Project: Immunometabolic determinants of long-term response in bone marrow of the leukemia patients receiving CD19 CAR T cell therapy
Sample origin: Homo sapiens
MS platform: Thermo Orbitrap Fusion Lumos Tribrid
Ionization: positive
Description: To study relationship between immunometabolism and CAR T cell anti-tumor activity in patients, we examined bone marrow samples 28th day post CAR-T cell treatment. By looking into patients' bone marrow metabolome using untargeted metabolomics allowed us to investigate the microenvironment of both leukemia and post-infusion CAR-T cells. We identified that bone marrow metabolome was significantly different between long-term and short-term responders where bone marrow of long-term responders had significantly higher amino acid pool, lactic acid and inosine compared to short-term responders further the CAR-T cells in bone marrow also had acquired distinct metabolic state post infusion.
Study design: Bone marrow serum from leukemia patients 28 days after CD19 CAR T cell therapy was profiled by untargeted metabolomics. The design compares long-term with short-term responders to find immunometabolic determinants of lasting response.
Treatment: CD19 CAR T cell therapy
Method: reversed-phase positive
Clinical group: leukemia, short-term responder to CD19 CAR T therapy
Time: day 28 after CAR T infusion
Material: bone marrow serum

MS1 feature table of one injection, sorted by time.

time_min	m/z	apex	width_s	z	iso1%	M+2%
6.62	476.3063	3.7e6	3	1	21	-
6.62	128.9507	1.4e6	9	-	-	-
6.62	169.9773	1.2e6	57	-	-	-
6.62	183.1017	7.9e5	8	-	-	-
6.62	123.0804	7.6e5	8	-	-	-
6.65	134.0600	2.0e6	3	1	10	-
6.66	490.2858	1.8e6	2	1	24	-
6.66	169.0859	1.2e6	9	1	14	-
6.66	138.9860	7.4e5	6	-	-	-
6.66	318.1912	6.9e5	7	-	-	-
6.67	120.0807	1.5e6	2	1	11	-
6.68	218.2116	7.3e5	3	-	-	-
6.70	245.1360	2.4e6	3	-	-	-
6.70	776.8366	1.7e6	3	2	80	-
6.70	223.1542	1.5e6	3	-	-	-
6.70	992.2535	1.4e6	3	-	-	-
6.70	198.1277	1.0e6	2	-	-	-
6.70	164.9941	8.0e5	55	-	-	-
6.70	361.1395	6.8e5	3	-	-	-
6.71	520.3326	3.4e6	2	1	22	-
6.71	504.2651	1.6e6	2	1	22	-
6.71	992.0030	1.3e6	3	2	71	-
6.71	130.0079	1.2e6	9	-	-	-
6.71	145.0352	1.0e6	58	-	-	-
6.71	268.2119	9.8e5	3	-	-	-
6.72	251.1754	5.8e6	3	1	16	-
6.72	283.0077	1.4e6	2	-	-	-
6.72	285.0058	1.4e6	2	-	-	-
6.72	265.9811	7.9e5	2	-	-	-
6.72	154.9902	7.6e5	99	-	-	-
6.72	267.9790	6.9e5	2	-	-	-
6.73	565.2250	3.8e6	2	2	54	-
6.73	1129.4410	1.7e6	2	1	58	23
6.75	534.3119	1.2e6	2	-	-	-
6.76	260.1857	3.8e6	2	1	14	-
6.76	130.0079	1.1e6	14	-	-	-
6.77	249.1962	5.4e6	2	1	13	-
6.79	1071.5851	3.5e6	3	-	-	-
6.79	952.2982	2.9e6	2	3	166	-
6.79	564.3590	2.2e6	2	1	28	-
6.79	211.1441	2.2e6	3	1	9	-
6.79	430.2437	1.3e6	2	-	-	-
6.79	857.8710	1.3e6	4	-	-	-
6.79	126.1364	9.5e5	18	-	-	-
6.80	779.5191	5.2e6	3	-	-	-
6.80	857.5702	5.0e6	2	-	-	-
6.80	779.6102	4.9e6	3	-	-	-
6.80	857.3698	4.9e6	3	-	-	-
6.80	952.5210	4.7e6	3	-	-	-
6.80	857.4698	4.5e6	3	-	-	-
6.80	779.7012	4.4e6	3	-	-	-
6.80	952.4098	4.4e6	2	3	93	-
6.80	779.4279	4.3e6	3	-	-	-
6.80	714.6432	4.2e6	3	-	-	-
6.80	714.7270	4.2e6	2	-	-	-
6.80	714.5599	4.2e6	3	3	72	-
6.80	857.2694	3.8e6	3	2	63	-
6.80	1071.4596	3.6e6	3	-	-	-
6.80	952.8552	3.4e6	3	-	-	-
6.80	779.7926	3.4e6	2	-	-	-
6.80	1071.3350	3.3e6	2	2	69	-
6.80	779.3366	2.5e6	3	-	-	-
6.80	659.7482	2.3e6	3	-	-	-
6.80	714.4763	2.3e6	2	3	177	-
6.80	779.8835	2.1e6	2	-	-	-
6.80	659.9024	2.1e6	2	-	-	-
6.80	857.1700	2.0e6	3	2	154	-
6.80	659.8250	1.9e6	3	-	-	-
6.80	714.9771	1.9e6	3	-	-	-
6.80	1071.9605	1.9e6	2	-	-	-
6.80	659.9792	1.7e6	2	-	-	-
6.80	659.6713	1.6e6	3	-	-	-
6.80	1071.2092	1.6e6	3	2	196	-
6.80	1224.5247	1.4e6	2	-	-	-
6.80	952.1865	1.4e6	2	1	92	-
6.80	779.2457	1.4e6	3	-	-	-
6.80	1224.3804	1.3e6	3	-	-	-
6.80	779.9746	1.3e6	3	-	-	-
6.80	178.2891	1.2e6	3	-	-	-
6.80	857.0689	1.2e6	2	1	56	-
6.80	660.0567	1.0e6	2	-	-	-
6.80	715.0604	1.0e6	3	-	-	-
6.80	1224.6669	1.0e6	2	-	-	-
6.80	659.5936	1.0e6	3	-	-	-
6.80	1224.2380	9.4e5	2	1	30	-
6.80	548.2915	9.3e5	2	-	-	-
6.80	1224.8114	9.0e5	3	-	-	-
6.80	714.3929	8.3e5	4	-	-	-
6.80	1224.0952	8.0e5	3	-	-	-
6.80	1071.0846	7.6e5	3	1	90	-
6.80	780.0657	7.3e5	3	-	-	-
6.80	1224.9534	7.0e5	2	-	-	-
6.80	660.1336	6.9e5	3	-	-	-
6.80	857.9713	6.8e5	3	-	-	-
6.81	304.2121	7.6e5	3	-	-	-
6.82	394.1973	7.0e5	2	-	-	-
6.82	128.9507	1.2e6	9	-	-	-
6.82	998.7487	7.7e5	3	-	-	-
6.85	608.3854	1.4e6	3	1	32	-
6.85	831.8245	8.5e5	3	-	-	-
